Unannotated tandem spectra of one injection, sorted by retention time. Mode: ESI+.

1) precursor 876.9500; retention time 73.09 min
{"x": [520.8171, 575.8546, 576.8601, 577.7880, 603.8351, 824.2388, 842.2073, 858.2102, 859.2018, 860.1819], "RelativeIntensity": [96, 109, 186, 755, 283, 97, 1000, 160, 583, 769]}

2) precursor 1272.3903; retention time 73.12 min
{"x": [296.3301, 352.3936, 353.3963, 608.6692, 609.6727, 636.7007, 637.7044, 647.7231, 664.7317, 665.7355], "RelativeIntensity": [29, 81, 42, 968, 886, 693, 687, 27, 917, 1000]}

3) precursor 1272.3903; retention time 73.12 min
{"x": [608.9228, 609.9014, 610.5438, 636.9579, 637.9731, 665.0123, 666.0006], "RelativeIntensity": [837, 692, 59, 674, 638, 918, 1000]}

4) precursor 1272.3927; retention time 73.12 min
{"x": [352.3931, 608.6693, 636.7008, 664.7319], "RelativeIntensity": [66, 955, 666, 1000]}

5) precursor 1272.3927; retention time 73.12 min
{"x": [608.9358, 636.9640, 664.9581, 665.6644], "RelativeIntensity": [796, 604, 1000, 57]}

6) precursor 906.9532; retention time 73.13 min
{"x": [605.7332, 606.8464, 607.8413, 635.8547, 842.1373, 854.1907, 872.2037, 888.2684, 889.1390, 890.1272], "RelativeIntensity": [917, 244, 328, 264, 367, 291, 350, 207, 1000, 334]}

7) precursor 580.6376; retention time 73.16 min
{"x": [562.8600, 563.8770], "RelativeIntensity": [1000, 632]}

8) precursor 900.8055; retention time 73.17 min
{"x": [664.9291, 665.6360, 882.1864, 883.1981], "RelativeIntensity": [1000, 48, 85, 109]}

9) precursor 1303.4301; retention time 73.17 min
{"x": [352.3931, 353.3968, 636.7006, 637.7045, 638.7074, 639.7114, 664.7303, 665.7354, 666.7386, 667.7423], "RelativeIntensity": [280, 293, 333, 894, 954, 293, 302, 892, 1000, 354]}

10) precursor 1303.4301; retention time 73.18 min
{"x": [636.9349, 637.9403, 638.9359, 639.9464, 664.9870, 665.9822, 666.9681, 667.9754], "RelativeIntensity": [346, 942, 775, 256, 367, 1000, 949, 267]}

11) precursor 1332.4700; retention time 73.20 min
{"x": [353.3969, 648.7286, 664.7311, 665.7351, 666.7383, 667.7416, 668.7457], "RelativeIntensity": [33, 23, 177, 655, 1000, 649, 163]}

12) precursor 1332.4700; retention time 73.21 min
{"x": [665.0044, 666.0275, 667.0070, 667.9906, 668.9935], "RelativeIntensity": [187, 758, 1000, 525, 125]}

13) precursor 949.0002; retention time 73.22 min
{"x": [633.7579, 647.7933, 648.7682, 649.8208, 675.8390, 886.0797, 893.0463, 914.2440, 931.2990, 932.2310], "RelativeIntensity": [87, 1000, 96, 581, 87, 88, 127, 179, 326, 239]}

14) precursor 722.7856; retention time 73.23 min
{"x": [594.7971, 625.7703, 662.8507, 664.7579, 666.8783, 667.9205, 704.1577, 705.0317, 705.7998, 706.8002], "RelativeIntensity": [730, 161, 271, 125, 220, 134, 152, 1000, 721, 126]}

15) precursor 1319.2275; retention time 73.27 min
{"x": [681.9099, 707.8064, 708.8522, 709.8821, 736.8827, 758.9135, 1260.7109, 1262.5638, 1301.5709, 1302.6611], "RelativeIntensity": [126, 165, 266, 436, 142, 122, 526, 139, 332, 1000]}

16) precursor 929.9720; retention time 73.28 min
{"x": [873.1667, 874.0927, 894.1758, 895.2473, 898.1732, 899.3157, 902.3434, 911.2273, 912.2395, 913.1996], "RelativeIntensity": [132, 207, 155, 74, 45, 48, 47, 207, 1000, 531]}

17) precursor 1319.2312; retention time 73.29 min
{"x": [652.0628, 653.1060, 654.0668, 665.9734, 666.9056, 668.0542, 706.9893, 708.9466, 1300.9562, 1301.7341], "RelativeIntensity": [263, 713, 446, 317, 585, 555, 434, 767, 329, 1000]}

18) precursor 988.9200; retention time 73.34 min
{"x": [603.8062, 604.7865, 605.7658, 660.8590, 687.9215, 688.9150, 689.8832, 716.9287, 971.2751, 972.2430], "RelativeIntensity": [227, 490, 238, 176, 368, 1000, 602, 131, 365, 407]}

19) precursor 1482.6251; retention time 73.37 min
{"x": [562.6283, 664.7318, 665.7356, 818.9044, 819.9070], "RelativeIntensity": [20, 125, 103, 889, 1000]}

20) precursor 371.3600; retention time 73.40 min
{"x": [135.1448, 136.1162, 147.1188, 150.1795, 161.1567, 162.1776, 163.2097, 177.1940, 219.2649, 245.3059], "RelativeIntensity": [293, 544, 375, 386, 276, 573, 440, 273, 368, 1000]}

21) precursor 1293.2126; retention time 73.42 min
{"x": [639.7931, 652.7849, 679.7964, 680.7874, 681.9376, 706.9287, 708.9252, 709.8621, 1276.7356, 1278.1412], "RelativeIntensity": [273, 267, 202, 606, 239, 179, 1000, 860, 488, 180]}

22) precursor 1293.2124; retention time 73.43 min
{"x": [652.9091, 680.8782, 694.9425, 706.9414, 708.7953, 709.6232, 1215.5587, 1224.0035, 1236.7263, 1275.4554], "RelativeIntensity": [92, 470, 82, 66, 1000, 136, 67, 116, 119, 410]}

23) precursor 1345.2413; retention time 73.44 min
{"x": [666.1558, 668.0073, 678.9237, 680.0311, 681.1571, 788.9414, 1123.1039, 1286.7964, 1327.8958, 1328.7170], "RelativeIntensity": [360, 235, 231, 405, 348, 262, 231, 250, 338, 1000]}

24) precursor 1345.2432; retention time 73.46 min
{"x": [665.0316, 666.0331, 667.0778, 679.0989, 680.0272, 681.0100, 740.0050, 819.2681, 821.2657, 1327.8037], "RelativeIntensity": [320, 668, 208, 601, 1000, 522, 146, 185, 178, 332]}

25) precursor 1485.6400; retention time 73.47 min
{"x": [563.6325, 664.7296, 665.7350, 666.7372, 818.9039, 819.9059, 820.9099, 821.9140, 1297.6482], "RelativeIntensity": [22, 41, 114, 93, 221, 845, 1000, 400, 22]}

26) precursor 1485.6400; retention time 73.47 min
{"x": [664.9994, 666.0131, 667.0146, 819.3105, 820.2336, 821.1873, 822.1722], "RelativeIntensity": [35, 65, 38, 385, 1000, 796, 162]}

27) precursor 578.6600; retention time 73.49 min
{"x": [454.7952, 560.7654], "RelativeIntensity": [529, 1000]}

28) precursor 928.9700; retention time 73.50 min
{"x": [872.1781, 873.1265, 883.1532, 893.1976, 894.2666, 896.3677, 897.2710, 910.2611, 911.2860, 912.1875], "RelativeIntensity": [87, 180, 38, 49, 160, 51, 56, 148, 771, 1000]}

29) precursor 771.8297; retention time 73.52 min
{"x": [463.7563, 491.8018, 533.8644, 561.8885, 631.9717, 645.9761, 702.0132, 716.1017, 753.4681, 754.1016], "RelativeIntensity": [86, 91, 112, 101, 88, 84, 84, 109, 132, 1000]}

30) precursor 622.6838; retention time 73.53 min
{"x": [492.7992, 534.8554, 562.7828, 576.9377, 578.8840, 604.8354, 605.7817], "RelativeIntensity": [182, 124, 84, 94, 771, 1000, 103]}

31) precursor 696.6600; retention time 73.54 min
{"x": [579.9843, 595.9470, 606.0605, 607.0339, 608.5320, 636.2086, 638.7485, 678.1581, 678.9272, 679.9036], "RelativeIntensity": [117, 151, 192, 197, 107, 113, 187, 216, 1000, 210]}

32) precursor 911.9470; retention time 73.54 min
{"x": [393.4249, 842.0983, 852.2531, 854.2450, 856.1685, 869.9569, 876.1855, 893.2866, 894.1996, 895.2285], "RelativeIntensity": [37, 41, 46, 101, 68, 42, 80, 105, 1000, 41]}

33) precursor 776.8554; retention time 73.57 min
{"x": [184.0735, 216.2319, 268.3000, 272.2947, 282.3156, 296.3311, 300.3260, 356.3886, 758.8478, 776.8583], "RelativeIntensity": [11, 12, 32, 128, 22, 60, 252, 13, 30, 1000]}

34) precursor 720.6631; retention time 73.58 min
{"x": [184.0732, 296.3293, 338.3754, 354.3695, 356.3881, 369.3500, 380.4203, 384.4188, 592.6464, 702.7802], "RelativeIntensity": [1000, 49, 73, 65, 168, 57, 58, 95, 53, 74]}

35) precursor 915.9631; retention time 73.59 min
{"x": [592.8607, 633.5111, 659.7900, 864.1353, 881.2906, 882.1770, 883.2695, 898.2452, 899.2528, 900.2098], "RelativeIntensity": [105, 58, 67, 101, 80, 1000, 60, 218, 697, 329]}

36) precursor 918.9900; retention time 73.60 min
{"x": [594.9576, 595.9863, 606.9566, 651.0006, 866.3190, 883.6125, 884.2386, 900.2804, 901.2869, 902.2366], "RelativeIntensity": [347, 119, 94, 257, 101, 132, 1000, 406, 837, 789]}

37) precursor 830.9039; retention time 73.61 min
{"x": [733.0181, 773.0364, 774.0852, 775.0905, 789.0454, 795.1814, 796.1383, 812.1687, 813.0944, 814.0775], "RelativeIntensity": [493, 175, 107, 158, 123, 82, 223, 116, 1000, 627]}

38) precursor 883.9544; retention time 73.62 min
{"x": [632.0817, 716.0553, 800.1642, 823.9545, 826.2148, 827.1801, 828.0903, 865.5938, 866.2532, 867.1359], "RelativeIntensity": [51, 44, 46, 87, 65, 54, 98, 211, 1000, 195]}

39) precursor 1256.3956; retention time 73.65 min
{"x": [652.8508, 669.7936, 694.7858, 695.8415, 697.8934, 1140.6062, 1182.6366, 1196.4934, 1200.5238, 1238.6703], "RelativeIntensity": [164, 322, 907, 1000, 174, 137, 487, 589, 301, 533]}

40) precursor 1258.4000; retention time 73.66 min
{"x": [594.8738, 608.9267, 651.0217, 664.9505, 695.8651, 1146.5404, 1198.4846, 1202.4757, 1240.6527, 1241.4299], "RelativeIntensity": [753, 218, 225, 1000, 83, 57, 68, 214, 283, 124]}

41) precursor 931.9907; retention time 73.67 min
{"x": [538.7660, 594.9471, 877.3639, 878.1827, 880.2468, 897.2793, 898.2830, 914.3590, 915.3048, 916.2725], "RelativeIntensity": [70, 82, 78, 72, 166, 94, 713, 259, 724, 1000]}

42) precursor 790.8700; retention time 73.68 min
{"x": [184.0730, 282.3158, 286.3092, 300.3255, 328.3576, 356.3883, 534.5962, 592.6739, 772.8626, 790.8730], "RelativeIntensity": [52, 15, 9, 75, 10, 48, 54, 114, 27, 1000]}

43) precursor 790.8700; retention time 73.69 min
{"x": [534.8208, 535.8301, 592.8957, 605.7121, 772.0962, 773.1021, 774.0425, 774.7439], "RelativeIntensity": [69, 25, 1000, 144, 44, 303, 407, 25]}

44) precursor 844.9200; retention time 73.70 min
{"x": [532.8342, 588.9078, 590.9534, 608.9247, 659.8304, 787.1372, 809.2355, 826.4717, 827.2064, 828.2063], "RelativeIntensity": [141, 252, 146, 578, 126, 114, 90, 107, 1000, 629]}

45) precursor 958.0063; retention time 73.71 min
{"x": [898.2793, 900.2498, 901.2375, 902.2710, 922.4315, 926.2577, 930.4851, 939.3108, 940.3354, 941.2802], "RelativeIntensity": [90, 52, 77, 149, 112, 84, 50, 359, 1000, 352]}

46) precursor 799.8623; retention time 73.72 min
{"x": [519.8137, 547.6982, 589.9980, 631.9373, 645.8751, 667.1860, 668.0071, 669.0669, 744.1417, 782.0938], "RelativeIntensity": [90, 115, 85, 135, 88, 113, 337, 402, 87, 1000]}

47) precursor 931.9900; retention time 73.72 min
{"x": [631.8150, 632.9861, 871.4896, 872.2405, 876.1909, 896.4023, 897.3597, 913.3160, 914.2803, 915.2277], "RelativeIntensity": [60, 67, 78, 72, 99, 129, 337, 245, 796, 1000]}

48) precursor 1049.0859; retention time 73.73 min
{"x": [109.1012, 113.0598, 131.0703, 629.5222, 880.7753, 935.8358, 936.8369, 992.8972, 1031.0443, 1049.0928], "RelativeIntensity": [41, 36, 80, 111, 65, 153, 1000, 526, 63, 824]}

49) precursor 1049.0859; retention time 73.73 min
{"x": [629.6986, 664.9546, 936.2701, 937.1455, 992.2766, 993.1779, 994.0371, 1030.4672, 1031.3484], "RelativeIntensity": [52, 22, 23, 112, 99, 1000, 29, 41, 107]}

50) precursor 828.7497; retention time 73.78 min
{"x": [546.8679, 576.6919, 769.2196, 770.1888, 771.0426, 793.0941, 799.1973, 810.1567, 811.1033, 812.1891], "RelativeIntensity": [82, 55, 59, 71, 228, 64, 56, 176, 1000, 178]}

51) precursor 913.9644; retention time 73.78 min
{"x": [854.2935, 855.3369, 856.3339, 858.1627, 872.2722, 878.2322, 882.3282, 895.2400, 896.2494, 897.2360], "RelativeIntensity": [31, 35, 79, 63, 53, 175, 37, 176, 1000, 92]}

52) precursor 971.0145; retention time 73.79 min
{"x": [687.9366, 716.0050, 914.1990, 915.2241, 916.2151, 936.3073, 937.3607, 953.2944, 954.3049, 955.3168], "RelativeIntensity": [107, 144, 84, 779, 537, 194, 91, 503, 1000, 324]}

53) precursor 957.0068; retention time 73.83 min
{"x": [897.2339, 899.2950, 900.2664, 901.1798, 921.3391, 922.2449, 925.4213, 938.3647, 939.2897, 940.2649], "RelativeIntensity": [62, 57, 59, 93, 105, 76, 64, 251, 1000, 365]}

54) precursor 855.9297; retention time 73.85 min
{"x": [729.9856, 771.9661, 796.1477, 798.1093, 800.1796, 814.2560, 820.2444, 837.3741, 838.1769, 839.1168], "RelativeIntensity": [78, 95, 102, 722, 73, 166, 65, 82, 1000, 185]}

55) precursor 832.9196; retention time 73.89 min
{"x": [520.8948, 577.0022, 590.9117, 814.3770, 815.2380, 816.1698], "RelativeIntensity": [113, 176, 84, 122, 1000, 863]}

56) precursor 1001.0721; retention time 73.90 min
{"x": [703.9199, 945.2065, 954.2960, 965.3557, 966.5510, 969.2339, 982.3982, 983.3098, 984.2483, 985.2386], "RelativeIntensity": [63, 214, 275, 87, 56, 58, 54, 1000, 325, 55]}

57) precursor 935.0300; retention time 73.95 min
{"x": [880.0402, 886.2705, 899.1510, 900.2441, 916.3943, 917.2600, 918.1927], "RelativeIntensity": [200, 22, 93, 159, 97, 1000, 129]}

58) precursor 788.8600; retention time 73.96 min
{"x": [95.0856, 97.1012, 109.1017, 111.1171, 123.1170, 184.0732, 185.0764, 298.3099, 770.8449, 788.8574], "RelativeIntensity": [8, 9, 11, 7, 7, 265, 8, 7, 9, 1000]}

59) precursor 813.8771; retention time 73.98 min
{"x": [531.8861, 533.8170, 589.9948, 603.9569, 660.0151, 674.0452, 716.0922, 730.0959, 758.1224, 796.0819], "RelativeIntensity": [92, 101, 86, 96, 110, 104, 112, 93, 148, 1000]}

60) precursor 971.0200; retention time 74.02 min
{"x": [687.9785, 914.2256, 915.2025, 935.5449, 936.3304, 938.5316, 939.3649, 952.3617, 953.3262, 954.2849], "RelativeIntensity": [90, 116, 195, 59, 99, 42, 48, 162, 603, 1000]}

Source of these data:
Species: Homo sapiens
Acquired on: LTQ Orbitrap Velos
Study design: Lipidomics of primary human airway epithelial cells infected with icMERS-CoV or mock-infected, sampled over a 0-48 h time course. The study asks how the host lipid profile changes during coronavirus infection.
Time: 12 h
Treatment: mock infection
Method: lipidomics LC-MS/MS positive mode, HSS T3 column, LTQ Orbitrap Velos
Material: primary human airway epithelial cells
Project: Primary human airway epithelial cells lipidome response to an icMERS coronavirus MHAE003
